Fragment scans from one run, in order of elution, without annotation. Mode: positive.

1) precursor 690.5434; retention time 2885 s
• 183.9838:100
• 185.0831:8
• 508.3918:4

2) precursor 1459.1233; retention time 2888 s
• 703.6262:47
• 756.5582:80
• 770.7108:8
• 939.6552:100

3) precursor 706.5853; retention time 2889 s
• 184.0071:100
• 184.9961:42
• 186.0010:34
• 688.6750:21

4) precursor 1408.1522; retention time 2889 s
• 124.9999:10
• 184.0732:100
• 185.0768:12

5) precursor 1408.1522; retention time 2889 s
• 703.6320:70
• 704.6059:100
• 705.5753:31
• 718.6078:5
• 886.6793:41
• 887.6678:73
• 888.6388:32

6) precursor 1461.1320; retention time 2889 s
• 703.6722:42
• 704.6414:52
• 705.7375:13
• 756.6377:52
• 757.6027:71
• 758.6088:24
• 770.6180:5
• 771.6119:7
• 939.6654:60
• 940.6802:100
• 941.6912:40

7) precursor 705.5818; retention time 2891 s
• 184.0731:100
• 185.0767:28
• 186.0775:11

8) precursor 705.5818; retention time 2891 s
• 184.0378:100
• 185.0401:34
• 186.0524:14
• 687.6345:17

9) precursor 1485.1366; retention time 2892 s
• 703.6111:46
• 704.6250:6
• 780.6137:6
• 781.6096:9
• 782.5923:78
• 796.6234:9
• 963.6593:7
• 964.6805:14
• 965.6746:100

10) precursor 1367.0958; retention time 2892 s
• 664.5161:100
• 678.5389:9
• 703.5776:52
• 717.6781:4
• 847.5563:80
• 886.6364:5

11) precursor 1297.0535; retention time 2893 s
• 104.1072:30
• 184.0732:100
• 594.4852:27

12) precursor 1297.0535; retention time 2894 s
• 576.4177:6
• 594.4471:100
• 608.6719:6
• 703.6329:87
• 717.6893:6
• 777.6730:56
• 806.7610:18

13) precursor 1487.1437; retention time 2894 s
• 703.6016:36
• 704.6468:41
• 705.6165:9
• 782.6204:55
• 783.6069:73
• 784.6034:21
• 796.6558:6
• 797.6322:9
• 965.6674:54
• 966.6912:100
• 967.6687:32

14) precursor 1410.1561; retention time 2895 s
• 124.9998:5
• 184.0730:100
• 185.0767:23
• 186.0775:11

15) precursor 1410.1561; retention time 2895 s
• 703.6326:27
• 704.6262:80
• 705.6080:100
• 706.6264:82
• 707.7159:34
• 718.6715:5
• 719.7028:6
• 886.7595:8
• 887.7501:43
• 888.7246:61
• 889.6820:73
• 890.6340:41

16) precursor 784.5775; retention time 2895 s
• 183.9758:100
• 185.0659:24
• 186.0944:11

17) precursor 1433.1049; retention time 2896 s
• 703.5620:53
• 730.5789:76
• 744.6246:6
• 913.5863:100

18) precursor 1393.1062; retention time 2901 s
• 689.5496:6
• 690.5917:100
• 703.5620:55
• 704.6492:14
• 717.7157:5
• 872.4568:9
• 873.6235:88

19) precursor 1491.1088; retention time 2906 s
• 703.6484:48
• 704.7194:19
• 705.7028:11
• 706.7201:12
• 784.7101:10
• 785.6939:13
• 786.7162:47
• 787.7006:49
• 788.6696:83
• 802.7915:8
• 968.7748:15
• 969.7240:31
• 970.7355:66
• 971.7319:100

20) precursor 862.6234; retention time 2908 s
• 520.6217:18
• 538.5580:14
• 677.7323:21
• 682.6013:5
• 700.5778:6
• 808.6986:5
• 844.6379:100
• 845.2478:6

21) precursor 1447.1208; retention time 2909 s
• 664.5380:5
• 703.5508:50
• 744.5846:74
• 758.6470:7
• 783.5678:4
• 927.5798:100

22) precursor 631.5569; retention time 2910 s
• 163.0483:10
• 204.1454:10
• 267.3283:10
• 271.3109:9
• 290.2842:14
• 328.3623:11
• 339.2751:46
• 340.2679:100
• 341.2505:73
• 342.3059:13
• 345.3535:29
• 346.2768:63
• 347.1967:43
• 557.6128:18

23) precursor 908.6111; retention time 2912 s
• 329.9856:10
• 388.0424:12
• 389.0081:27
• 503.4877:4
• 725.5132:15
• 829.9574:6
• 848.7284:6
• 849.5162:100
• 850.6372:15
• 890.4907:8

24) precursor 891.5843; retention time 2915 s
• 527.2950:18
• 530.3684:17
• 549.4417:15
• 629.7868:17
• 630.7723:57
• 631.6775:100
• 703.5142:14
• 746.1349:20
• 793.0521:26
• 812.7323:17
• 814.0455:17
• 833.6459:31
• 845.6488:15
• 873.6689:72

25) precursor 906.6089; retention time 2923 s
• 308.1613:32
• 341.1694:19
• 355.0715:66
• 388.0468:17
• 503.2231:17
• 539.1931:22
• 605.6428:20
• 744.6097:27
• 846.4559:100
• 848.4905:68
• 868.5066:38
• 887.8209:18
• 888.7720:33
• 889.9586:15

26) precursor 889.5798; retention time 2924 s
• 184.0653:5
• 289.2221:7
• 341.3486:7
• 583.4387:13
• 605.3760:7
• 629.5790:100
• 630.5539:10
• 690.5938:12
• 788.2294:6
• 854.6108:6
• 857.6885:15
• 859.4919:5
• 866.1201:10
• 871.5942:39

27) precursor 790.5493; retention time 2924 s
• 183.9690:17
• 603.5264:12
• 604.5901:19
• 605.5422:100
• 692.4976:25
• 772.6686:10

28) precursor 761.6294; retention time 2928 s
• 183.9796:100
• 185.0810:15
• 576.5057:52
• 604.7953:7
• 663.4659:25
• 670.0504:5
• 703.5750:52
• 743.6742:10

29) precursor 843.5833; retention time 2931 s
• 231.8697:9
• 325.1919:31
• 526.4781:37
• 569.6564:63
• 660.5001:52
• 661.7953:32
• 758.4177:39
• 779.6730:21
• 784.4906:13
• 785.4058:19
• 806.2037:17
• 824.7086:36
• 825.3229:100

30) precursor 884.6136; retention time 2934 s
• 184.0759:49
• 258.0588:45
• 377.1246:25
• 625.4523:24
• 627.6062:49
• 689.4188:41
• 699.6526:39
• 722.5063:47
• 783.6783:57
• 800.5548:41
• 824.7231:43
• 847.8022:24
• 866.7062:100
• 867.5802:61

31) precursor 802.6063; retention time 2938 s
• 184.1433:100
• 186.1696:16
• 344.4091:11
• 437.1792:8
• 465.1912:24
• 704.5593:49
• 743.4980:35
• 785.3868:37
• 798.4674:46

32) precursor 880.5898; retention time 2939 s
• 476.1599:12
• 502.3264:22
• 504.3631:14
• 517.3501:35
• 600.3413:82
• 640.4971:15
• 782.5896:21
• 817.8922:22
• 820.7307:31
• 821.7350:16
• 836.5200:27
• 854.4801:19
• 862.6877:100
• 863.3302:15

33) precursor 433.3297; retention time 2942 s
• 98.9844:100
• 149.0234:4
• 208.9531:21
• 210.9501:27
• 320.9192:4

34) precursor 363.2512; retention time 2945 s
• 131.0024:28
• 159.0795:20
• 173.1052:25
• 187.1112:11
• 203.1650:13
• 214.1019:7
• 265.3321:14
• 266.2692:51
• 271.3321:100
• 289.2087:19
• 307.0698:64
• 345.3610:19
• 354.3486:10
• 356.3460:21

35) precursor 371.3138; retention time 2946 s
• 107.1007:34
• 177.2216:17
• 327.9193:9
• 346.9272:7
• 355.3575:100
• 364.9436:37

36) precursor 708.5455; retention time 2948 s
• 184.0731:100
• 185.0768:25
• 186.0775:10

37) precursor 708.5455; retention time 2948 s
• 183.9904:100
• 185.0216:33
• 186.0083:11

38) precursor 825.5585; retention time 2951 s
• 221.9847:21
• 339.2857:8
• 367.3260:7
• 459.2292:100
• 487.2646:90
• 723.7261:5
• 724.6016:13
• 807.6311:12

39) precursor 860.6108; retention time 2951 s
• 120.9662:11
• 125.0002:8
• 184.0730:100
• 185.0763:20
• 186.0790:5
• 207.9981:30
• 262.0496:11
• 283.0188:5
• 376.3022:4
• 652.8816:4
• 665.5475:4
• 710.2319:4

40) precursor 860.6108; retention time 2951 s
• 184.0530:32
• 185.1097:11
• 208.0744:29
• 238.1595:13
• 258.2369:17
• 261.9929:23
• 578.5591:11
• 603.6812:21
• 653.7345:67
• 675.5745:100
• 693.6537:17
• 762.6692:41
• 773.6293:68
• 801.6892:14

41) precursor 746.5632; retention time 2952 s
• 184.0091:100
• 184.9756:15
• 186.0592:5
• 362.3201:17
• 385.2307:7
• 388.2832:4
• 561.5391:6
• 605.6228:4
• 728.5339:7

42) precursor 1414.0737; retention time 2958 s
• 706.6013:76
• 707.5784:100
• 708.5787:30
• 720.5991:11
• 721.6034:16
• 722.7046:4
• 890.6332:7

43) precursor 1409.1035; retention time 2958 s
• 703.5849:60
• 706.5424:81
• 720.5914:9
• 889.5933:100

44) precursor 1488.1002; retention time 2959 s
• 706.5701:80
• 707.5681:28
• 720.5841:13
• 782.6541:100
• 783.6188:46
• 796.6439:15
• 797.5737:5
• 889.6542:6
• 965.6700:7
• 966.6526:5

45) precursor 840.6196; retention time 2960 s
• 183.9931:100
• 237.9145:19
• 561.1389:4
• 653.5111:10
• 654.7055:14
• 655.6506:90
• 738.4967:6
• 739.5472:20
• 742.6587:8
• 755.3854:5
• 781.4871:10
• 822.6848:22
• 823.5206:4

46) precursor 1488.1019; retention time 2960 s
• 706.6232:71
• 720.6045:12
• 782.6299:100
• 796.6326:15
• 889.6334:6
• 965.6648:7
• 1429.1420:6

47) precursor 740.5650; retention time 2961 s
• 184.0646:100
• 185.0785:6
• 302.2205:6
• 320.3754:4
• 403.3982:5
• 599.5823:78
• 603.6454:21
• 604.5309:4
• 642.5974:13
• 679.5165:4
• 681.3351:18
• 722.8505:6

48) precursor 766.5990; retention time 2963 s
• 184.0842:29
• 583.6302:13
• 624.4675:7
• 625.5136:100
• 668.4569:47
• 707.4894:71
• 708.5834:25
• 748.6407:6
• 749.4288:4

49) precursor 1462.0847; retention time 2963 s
• 706.5831:80
• 720.6876:13
• 755.9785:4
• 756.6307:100
• 770.6285:16
• 889.6241:8
• 939.6267:5
• 1403.1234:5

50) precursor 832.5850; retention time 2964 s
• 183.9777:100
• 221.9942:14
• 731.6267:11
• 745.5664:41
• 772.6056:6
• 773.5820:17
• 814.6888:6

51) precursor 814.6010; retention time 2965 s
• 167.8973:13
• 184.0071:95
• 413.1415:37
• 545.4083:12
• 550.3087:9
• 574.2294:20
• 596.3340:32
• 629.4806:34
• 716.4535:100
• 717.0707:37
• 728.7230:11
• 754.9329:11
• 796.8668:57
• 801.4646:12

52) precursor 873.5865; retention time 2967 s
• 184.0731:100
• 185.0761:13
• 260.9187:4
• 261.0369:4
• 269.2269:9
• 283.0187:22
• 287.2353:6
• 604.5066:5
• 629.1369:5
• 644.6315:4

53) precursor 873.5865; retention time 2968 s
• 454.4041:21
• 503.6764:49
• 531.7631:31
• 588.2263:23
• 589.5261:46
• 590.5172:36
• 594.5334:26
• 613.7240:70
• 669.2443:22
• 690.6432:51
• 741.7192:26
• 786.5067:100
• 787.5015:59
• 855.7328:89

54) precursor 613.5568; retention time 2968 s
• 157.1678:7
• 171.1557:11
• 187.1958:8
• 201.1425:7
• 203.0904:27
• 253.1948:17
• 269.2172:100
• 271.1935:12
• 287.2990:32
• 291.2681:12
• 309.3113:18
• 327.2919:13
• 343.2110:10
• 381.2629:9

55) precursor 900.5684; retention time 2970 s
• 283.0046:85
• 284.0114:19
• 502.3694:12
• 617.5930:14
• 618.7015:100
• 640.6707:87
• 715.1246:24
• 715.8025:15
• 802.6238:20
• 840.7872:31
• 841.6284:17
• 866.7585:15
• 870.5898:12
• 882.4098:72

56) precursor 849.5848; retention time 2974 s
• 223.0851:15
• 463.3299:6
• 480.3733:6
• 546.3511:7
• 568.6630:7
• 583.5216:9
• 664.6376:20
• 665.8365:11
• 667.4344:15
• 708.5830:9
• 751.5825:38
• 763.3983:27
• 806.3982:7
• 849.5857:100

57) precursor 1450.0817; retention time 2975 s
• 706.5871:77
• 720.5822:12
• 744.6028:100
• 758.6020:12
• 889.6183:5
• 927.6724:6
• 1391.1067:5

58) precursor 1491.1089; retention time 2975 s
• 706.5774:49
• 707.6058:81
• 708.5966:53
• 709.6071:12
• 721.6127:14
• 722.5632:7
• 782.5976:49
• 783.6162:100
• 784.5889:88
• 785.6179:33
• 797.6547:13
• 798.6123:11
• 966.6810:7
• 1431.0386:7

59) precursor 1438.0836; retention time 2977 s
• 706.5638:100
• 707.5963:16
• 720.5985:14
• 730.6111:14
• 731.5875:17
• 732.5892:100
• 746.6088:17
• 889.6326:7
• 915.7374:5
• 1379.1335:6

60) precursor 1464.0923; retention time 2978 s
• 706.5615:84
• 707.5450:74
• 708.5295:9
• 720.5157:11
• 721.5790:10
• 756.5998:85
• 757.5732:100
• 758.5906:18
• 770.5903:16
• 771.6031:14
• 890.6604:5
• 939.6873:5
• 940.6725:5
• 1404.2220:8

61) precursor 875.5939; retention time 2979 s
• 264.9925:55
• 353.0077:80
• 478.9395:62
• 613.6255:60
• 650.7234:35
• 691.5370:43
• 692.5275:64
• 730.0281:55
• 751.7136:100
• 770.4376:94
• 777.7236:98
• 788.6539:43
• 848.3217:22
• 857.7999:44

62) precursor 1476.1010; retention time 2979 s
• 706.5688:76
• 707.5584:19
• 720.5778:12
• 770.5842:100
• 771.5609:25
• 784.5911:12
• 889.6954:5
• 953.6399:6
• 1417.0347:4

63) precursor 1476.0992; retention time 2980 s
• 706.5796:84
• 720.6680:12
• 732.6357:5
• 744.6219:6
• 769.7236:6
• 770.6110:100
• 784.6353:14
• 889.6006:5
• 953.6895:5
• 1417.1418:6

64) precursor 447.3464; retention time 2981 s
• 85.0874:15
• 99.1116:11
• 141.0795:67
• 289.0899:100
• 307.1856:32

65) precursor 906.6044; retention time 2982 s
• 187.8432:12
• 479.3956:15
• 502.4313:12
• 513.5147:21
• 543.6818:16
• 625.9917:28
• 808.6229:23
• 822.3724:38
• 846.5488:91
• 847.7231:100
• 850.8170:14
• 874.8033:14
• 888.7092:27
• 890.0830:21

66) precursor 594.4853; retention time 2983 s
• 170.1922:12
• 247.1131:8
• 266.3076:8
• 284.3417:6
• 295.7180:7
• 309.2025:9
• 352.3567:7
• 453.2118:5
• 536.6404:14
• 574.1216:18
• 576.2368:13
• 577.5526:10
• 592.5027:8
• 594.4800:100

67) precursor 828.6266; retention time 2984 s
• 146.9818:13
• 184.0733:100
• 623.5040:5
• 645.4856:25

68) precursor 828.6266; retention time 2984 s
• 184.0728:34
• 296.2072:6
• 450.3404:12
• 478.7729:10
• 530.1129:6
• 547.2261:7
• 563.9602:7
• 601.2527:11
• 645.5594:16
• 647.6292:6
• 651.2941:7
• 768.5881:10
• 769.5344:100
• 810.7212:12

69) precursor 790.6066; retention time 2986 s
• 184.0595:35
• 603.5983:12
• 604.5973:16
• 605.5684:100
• 649.6223:15
• 692.5618:20
• 772.6141:8

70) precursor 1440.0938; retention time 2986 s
• 706.5752:78
• 707.5450:91
• 708.5533:24
• 720.5299:12
• 721.5696:15
• 732.5800:86
• 733.5796:100
• 734.5806:29
• 746.5922:13
• 747.5859:16
• 889.6421:5
• 890.6931:5
• 916.6016:6
• 1380.0128:8

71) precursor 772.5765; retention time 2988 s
• 184.0440:100
• 185.0108:24
• 186.0389:8
• 713.5533:12

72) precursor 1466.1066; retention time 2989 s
• 732.6531:86
• 733.6096:100
• 734.5900:24
• 746.6324:12
• 747.6026:15
• 915.6493:4
• 916.6840:6
• 1406.1693:5

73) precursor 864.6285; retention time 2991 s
• 321.2218:51
• 477.9575:18
• 522.5184:40
• 594.3986:27
• 604.7582:51
• 679.8154:19
• 733.8326:22
• 766.8584:47
• 777.4353:47
• 805.8481:100
• 846.8600:54

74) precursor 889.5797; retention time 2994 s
• 205.0916:25
• 282.9591:100
• 284.0811:17
• 453.3131:15
• 521.6185:5
• 522.3113:18
• 565.2697:27
• 623.3435:15
• 624.3477:10
• 627.6108:31
• 629.6921:64
• 705.8767:9
• 843.7267:50
• 871.6365:71

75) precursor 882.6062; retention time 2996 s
• 184.0487:100
• 554.4181:23
• 571.5076:16
• 591.5519:17
• 601.2891:19
• 626.1624:65
• 627.3873:38
• 745.0573:23
• 757.5359:12
• 766.5869:11
• 807.5408:25
• 830.7601:22
• 833.5464:45
• 846.8723:34

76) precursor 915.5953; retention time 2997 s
• 104.1068:10
• 106.8985:4
• 184.0731:100
• 189.1632:7
• 297.2573:12
• 315.2683:21
• 327.7559:4
• 332.3436:4
• 341.3044:30
• 349.3677:5
• 371.2937:33
• 655.5673:18

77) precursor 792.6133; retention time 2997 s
• 146.9817:18
• 184.0730:100
• 185.0770:6
• 587.5046:5
• 609.4839:15

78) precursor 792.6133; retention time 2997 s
• 184.0666:17
• 605.5596:6
• 607.6253:12
• 609.5223:19
• 694.5713:11
• 733.5073:100
• 734.5939:16
• 754.5571:4
• 774.6278:10

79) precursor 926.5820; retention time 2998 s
• 283.1012:22
• 345.3622:47
• 459.3400:20
• 584.6445:22
• 602.6311:22
• 643.3414:22
• 661.4528:24
• 666.6223:21
• 667.6238:27
• 732.8073:100
• 764.6642:23
• 783.4908:18
• 896.5867:21
• 909.5063:20

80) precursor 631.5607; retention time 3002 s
• 272.2164:6
• 341.2943:51
• 342.2727:100
• 343.2627:70
• 346.2552:4

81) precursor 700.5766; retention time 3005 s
• 388.0794:8
• 502.7186:8
• 598.2928:11
• 642.5558:12
• 682.6781:100

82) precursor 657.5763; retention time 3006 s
• 145.0890:9
• 203.1419:7
• 205.1865:11
• 298.3214:18
• 341.3675:17
• 342.3857:21
• 343.3179:16
• 354.2912:7
• 371.3759:13
• 372.2929:37
• 373.3982:25
• 565.6833:7
• 583.6706:10
• 657.5774:100

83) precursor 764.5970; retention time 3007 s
• 184.0789:100
• 524.4198:6
• 623.6348:9
• 635.5297:5
• 636.9666:8
• 666.6373:28
• 746.6965:5
• 755.3396:4

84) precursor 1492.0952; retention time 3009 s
• 732.6199:100
• 733.5819:31
• 734.6868:22
• 746.6692:21
• 747.6785:5
• 758.4315:6
• 759.5901:11
• 760.5894:77
• 761.6249:53
• 774.8503:6
• 786.6057:7
• 1434.2926:10
• 1447.6630:10
• 1476.0852:5

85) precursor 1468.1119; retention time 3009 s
• 184.0732:100
• 185.0768:21
• 186.0775:10

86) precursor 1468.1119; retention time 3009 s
• 732.6221:36
• 733.6270:85
• 734.6213:100
• 735.6216:70
• 736.6287:18
• 746.5626:6
• 747.6278:11
• 748.6895:20
• 749.6428:10
• 916.7789:5
• 917.6877:4
• 918.7477:4
• 1408.1149:6
• 1409.1995:5

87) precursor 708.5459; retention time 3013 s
• 184.0732:100
• 185.0769:27
• 186.0775:14

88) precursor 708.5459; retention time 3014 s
• 184.0074:100
• 185.0268:36
• 186.1153:15

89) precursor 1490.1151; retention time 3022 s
• 706.5916:8
• 732.5643:86
• 733.5856:21
• 746.6515:12
• 756.5436:27
• 757.6484:30
• 758.5545:100
• 771.5237:6
• 772.6774:11
• 782.5457:9
• 783.7018:7
• 1431.1121:6

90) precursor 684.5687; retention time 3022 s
• 252.2686:11
• 253.2722:12
• 264.2686:92
• 265.2720:100
• 266.2753:38
• 282.2790:9
• 283.2827:12
• 506.5201:5

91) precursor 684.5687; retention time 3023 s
• 264.1919:62
• 265.2228:59
• 266.2145:32
• 445.3791:6
• 502.5489:12
• 503.5638:45
• 504.5051:100
• 506.5862:10
• 520.7840:5
• 521.7908:10
• 522.6028:37
• 524.0271:6
• 630.4595:4

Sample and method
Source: Homo sapiens
MS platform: LTQ Orbitrap Velos
Study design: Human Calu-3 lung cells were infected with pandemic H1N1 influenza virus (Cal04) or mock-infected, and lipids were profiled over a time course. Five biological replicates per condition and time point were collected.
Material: cultured lung cells, lipid extract
Extract: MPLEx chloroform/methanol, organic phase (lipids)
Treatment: mock infection
Method: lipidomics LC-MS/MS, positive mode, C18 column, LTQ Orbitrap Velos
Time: 24 h
Strain: Calu-3
Title: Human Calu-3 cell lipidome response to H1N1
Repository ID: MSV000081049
